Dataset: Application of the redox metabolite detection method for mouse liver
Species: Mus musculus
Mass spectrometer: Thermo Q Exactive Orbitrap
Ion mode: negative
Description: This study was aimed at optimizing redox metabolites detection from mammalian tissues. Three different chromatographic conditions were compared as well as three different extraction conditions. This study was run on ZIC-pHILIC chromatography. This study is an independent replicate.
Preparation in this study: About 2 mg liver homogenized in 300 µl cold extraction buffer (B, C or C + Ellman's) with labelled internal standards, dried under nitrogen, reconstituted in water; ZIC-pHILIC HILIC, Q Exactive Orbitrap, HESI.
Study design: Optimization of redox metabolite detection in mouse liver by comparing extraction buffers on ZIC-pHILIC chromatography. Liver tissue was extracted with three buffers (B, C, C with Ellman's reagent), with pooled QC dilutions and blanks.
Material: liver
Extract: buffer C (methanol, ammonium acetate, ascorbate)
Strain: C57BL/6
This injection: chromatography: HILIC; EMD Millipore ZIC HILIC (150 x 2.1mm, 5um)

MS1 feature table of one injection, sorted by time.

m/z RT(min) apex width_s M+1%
894.703 19.63 4.5e4 30 -
732.095 19.63 4.4e4 9 -
906.697 19.63 2.6e4 24 -
914.700 19.63 2.3e4 6 -
877.713 19.66 1.2e5 26 24
950.693 19.66 7.0e4 32 -
523.820 19.66 5.8e4 17 -
609.791 19.66 4.9e4 33 -
335.900 19.66 4.7e4 31 -
825.230 19.66 3.5e4 18 -
666.783 19.66 2.6e4 28 -
601.800 19.66 2.6e4 8 -
893.369 19.66 2.5e4 6 -
799.731 19.66 2.4e4 8 -
696.774 19.66 2.3e4 21 -
771.748 19.68 1.7e5 27 -
844.728 19.68 1.2e5 27 15
80.965 19.68 1.2e5 77 -
908.709 19.68 8.2e4 29 -
802.740 19.68 6.9e4 27 -
838.063 19.68 6.7e4 12 -
789.409 19.68 6.1e4 24 -
873.383 19.68 5.2e4 24 -
715.756 19.68 4.1e4 39 -
792.246 19.68 3.7e4 18 -
898.210 19.68 3.6e4 20 -
772.250 19.68 3.5e4 17 -
739.762 19.68 2.7e4 27 -
134.973 19.68 2.7e4 17 -
125.061 19.68 2.5e4 14 -
93.019 19.68 2.4e4 8 -
303.903 19.68 2.4e4 6 -
951.193 19.68 2.3e4 9 -
651.794 19.68 2.3e4 9 -
791.744 19.71 1.6e5 27 -
348.388 19.71 6.2e4 36 -
719.266 19.71 4.5e4 15 -
767.419 19.71 4.3e4 21 -
871.377 19.71 2.8e4 15 -
403.875 19.71 2.4e4 6 -
931.194 19.71 2.3e4 14 163
803.073 19.71 2.2e4 11 -
199.098 19.71 2.1e4 21 -
401.370 19.73 8.2e4 27 -
739.262 19.73 4.9e4 23 -
503.824 19.73 4.8e4 5 -
970.688 19.73 4.5e4 29 -
272.922 19.73 4.3e4 11 -
560.317 19.73 4.0e4 9 -
845.229 19.73 3.6e4 21 53
944.026 19.73 3.6e4 14 -
240.950 19.73 3.5e4 10 -
484.851 19.73 3.3e4 24 -
686.781 19.73 3.1e4 23 -
333.899 19.73 2.7e4 16 -
105.936 19.73 2.2e4 30 -
350.893 19.73 2.2e4 5 -
492.845 19.73 2.1e4 6 -
897.709 19.76 1.1e5 27 -
80.012 19.76 9.3e4 39 -
579.812 19.76 9.1e4 17 -
96.988 19.76 8.8e4 36 -
613.301 19.76 5.1e4 12 94
629.787 19.76 4.8e4 36 -
735.752 19.76 4.4e4 27 -
480.853 19.76 2.7e4 35 -
654.786 19.76 2.6e4 28 -
123.009 19.76 2.1e4 12 -
83.014 19.76 2.1e4 12 -
738.760 19.78 1.9e5 30 -
368.384 19.78 7.6e4 17 56
439.863 19.78 6.1e4 27 -
754.088 19.78 5.0e4 23 -
864.724 19.78 4.9e4 38 -
633.797 19.78 3.1e4 25 -
101.989 19.78 2.9e4 24 -
772.749 19.78 2.7e4 15 -
895.706 19.78 2.6e4 8 -
966.017 19.78 2.5e4 14 -
674.782 19.78 2.5e4 5 -
142.051 19.78 2.4e4 23 -
737.762 19.78 2.4e4 9 -
505.835 19.78 2.4e4 32 -
694.767 19.78 2.4e4 14 -
116.080 19.78 2.1e4 26 -
947.682 19.78 2.1e4 14 -
683.443 19.80 3.2e4 24 -
983.678 19.81 5.7e4 26 -
246.942 19.81 4.9e4 12 -
666.282 19.81 4.1e4 23 -
314.900 19.81 4.0e4 21 -
682.771 19.81 3.9e4 32 -
277.925 19.81 3.0e4 6 -
838.397 19.81 2.7e4 8 -
102.990 19.81 2.1e4 20 -
686.280 19.83 4.1e4 28 -
348.888 19.86 3.8e4 10 -
578.814 19.86 2.4e4 6 -
584.823 19.86 2.2e4 7 -
386.881 19.88 5.4e4 39 -
